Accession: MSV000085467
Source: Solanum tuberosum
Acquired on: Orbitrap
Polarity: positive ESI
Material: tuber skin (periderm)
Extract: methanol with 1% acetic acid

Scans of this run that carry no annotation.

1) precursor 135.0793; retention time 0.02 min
83.025:4 84.032:12 93.045:100 94.053:80 135.079:64

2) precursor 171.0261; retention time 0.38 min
72.045:27 84.045:15 89.071:28 130.050:12 143.053:10 171.026:100

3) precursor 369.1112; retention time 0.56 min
56.966:69 72.960:3 91.963:5 122.036:3 154.120:3 176.038:18 177.054:3 178.054:45 183.032:6 194.048:5 196.064:36 201.043:12 204.034:7 222.044:98 240.054:95 351.104:4 369.112:100

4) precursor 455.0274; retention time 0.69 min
117.034:4 135.044:13 145.029:14 163.039:100 164.043:8 234.969:16 252.980:34 276.978:8 302.995:4 326.994:4 330.990:7 354.991:3 363.015:5 409.021:32

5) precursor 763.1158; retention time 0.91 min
135.044:9 145.029:8 163.039:100 164.042:7 234.970:13 252.736:4 252.980:41 275.974:4 276.979:5 302.996:11 319.083:4 330.991:13 336.978:5 345.005:5 354.988:4 363.017:5 373.001:4 378.990:15 391.010:7 399.712:3 409.022:28 410.025:4 553.042:5 571.051:12 583.082:4 727.091:7 745.099:9 763.114:5

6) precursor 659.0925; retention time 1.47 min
91.106:6 117.033:7 145.029:15 146.996:14 177.053:34 190.986:7 192.227:6 219.892:6 225.043:14 239.023:6 251.022:13 265.239:6 269.033:67 287.044:100 302.267:7 323.042:11 341.053:14 349.025:9 416.407:7 445.083:8 463.091:26 465.032:8 561.090:10

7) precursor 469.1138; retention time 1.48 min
103.055:9 131.049:75 140.068:16 144.993:7 163.075:14 185.042:12 185.057:39 307.045:52 469.114:100

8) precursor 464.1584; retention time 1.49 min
103.055:12 131.049:100 163.075:51

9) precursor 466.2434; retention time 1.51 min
103.055:12 131.049:100 132.053:18 133.055:6 163.075:50 164.078:10 165.081:7 249.113:15

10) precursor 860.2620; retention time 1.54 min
91.055:3 119.050:14 124.040:9 147.044:16 175.039:50 207.065:100 369.119:4

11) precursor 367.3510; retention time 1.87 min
81.034:4 100.112:100 101.116:34 126.128:4 367.351:68

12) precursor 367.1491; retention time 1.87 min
81.034:4 100.112:100 101.116:37 126.128:4 367.149:45

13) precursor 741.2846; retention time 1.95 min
51.899:5 52.942:5 91.964:13 95.040:6 158.996:10 219.017:28 233.753:7 237.028:49 255.128:11 261.028:22 273.138:10 275.779:6 279.038:76 292.686:7 393.069:14 741.285:100

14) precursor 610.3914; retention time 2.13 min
157.101:4 213.164:12 229.158:4 231.175:3 395.293:4 398.339:3 413.304:100

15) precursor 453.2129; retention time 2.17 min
90.948:4 98.097:9 144.958:17 149.961:4 161.961:6 162.969:14 176.985:4 185.961:3 186.969:4 187.976:3 197.961:3 199.976:10 215.971:4 217.986:5 235.996:4 271.998:4 287.992:6 314.008:5 396.326:4 398.341:100 399.345:9 440.354:4

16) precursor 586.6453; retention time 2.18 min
55.935:4 83.050:4 85.029:4 98.097:15 113.970:3 144.958:9 158.973:3 162.969:12 176.985:4 187.976:6 199.976:10 215.971:4 225.991:3 235.997:4 259.997:4 271.998:6 286.011:3 287.991:10 346.035:3 362.028:8 396.326:6 398.341:100 399.343:29 512.706:3 560.394:57 561.398:17 562.401:5

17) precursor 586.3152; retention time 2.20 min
98.097:15 144.958:8 161.961:4 162.969:10 199.977:6 201.992:4 203.972:4 211.976:4 217.987:6 225.992:3 241.986:3 271.997:4 287.992:6 302.008:3 346.034:6 362.030:9 396.321:4 398.341:100 399.345:16 404.334:3 440.352:4 560.311:4 560.393:64 561.395:10

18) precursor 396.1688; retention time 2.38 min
56.966:6 107.049:9 112.991:8 131.002:9 135.080:100 136.084:43 137.087:15 161.053:9 171.057:10 174.061:11 180.061:41 189.066:18 193.070:21 199.069:11 202.075:8 208.075:87 209.117:64 210.120:49 211.123:50 217.081:12 225.042:7 388.386:6 396.168:54

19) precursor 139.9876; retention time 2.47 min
56.966:6 57.936:5 74.097:100 114.089:14 116.972:20

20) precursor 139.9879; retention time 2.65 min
56.966:6 57.936:4 74.097:100 114.089:16 116.972:20

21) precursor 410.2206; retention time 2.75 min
56.966:3 229.074:57 247.085:53 257.069:4 333.172:20 351.184:36 369.194:69 387.204:100 410.219:5

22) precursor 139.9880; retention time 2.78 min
56.966:4 57.936:4 74.097:100 114.089:15 116.972:19

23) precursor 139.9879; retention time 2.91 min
56.966:6 57.936:6 74.097:100 114.089:15 116.972:28

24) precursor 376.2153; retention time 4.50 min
56.966:6 75.971:4 161.833:5 200.898:5 270.757:5 317.178:28 331.139:6 335.189:100 353.198:30

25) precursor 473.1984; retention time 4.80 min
107.907:5 154.942:14 172.952:38 190.963:11 228.978:10 249.260:5 337.205:19 353.062:5 405.381:5 455.189:14 473.198:100

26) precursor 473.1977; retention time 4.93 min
62.894:2 154.942:9 168.171:2 172.953:36 190.963:25 210.968:9 228.979:23 246.989:4 319.195:8 337.205:27 399.161:2 402.817:3 417.167:3 455.186:12 473.198:100

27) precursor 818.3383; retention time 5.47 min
57.034:31 64.064:3 66.063:4 80.115:4 131.034:100 135.080:7 150.859:4 173.096:16 218.850:4 250.064:3 265.107:26 463.481:5 510.160:4 577.240:14 647.567:4 818.332:13

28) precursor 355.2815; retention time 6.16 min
55.083:4 186.983:5 194.843:5 195.833:5 204.890:5 218.867:10 308.900:21 331.917:11 355.281:100

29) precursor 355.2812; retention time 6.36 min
180.225:6 218.868:8 222.861:6 222.885:6 308.899:35 326.911:7 331.917:12 355.282:100

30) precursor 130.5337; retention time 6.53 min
78.000:4 84.045:6 87.005:100 96.010:22 113.964:29
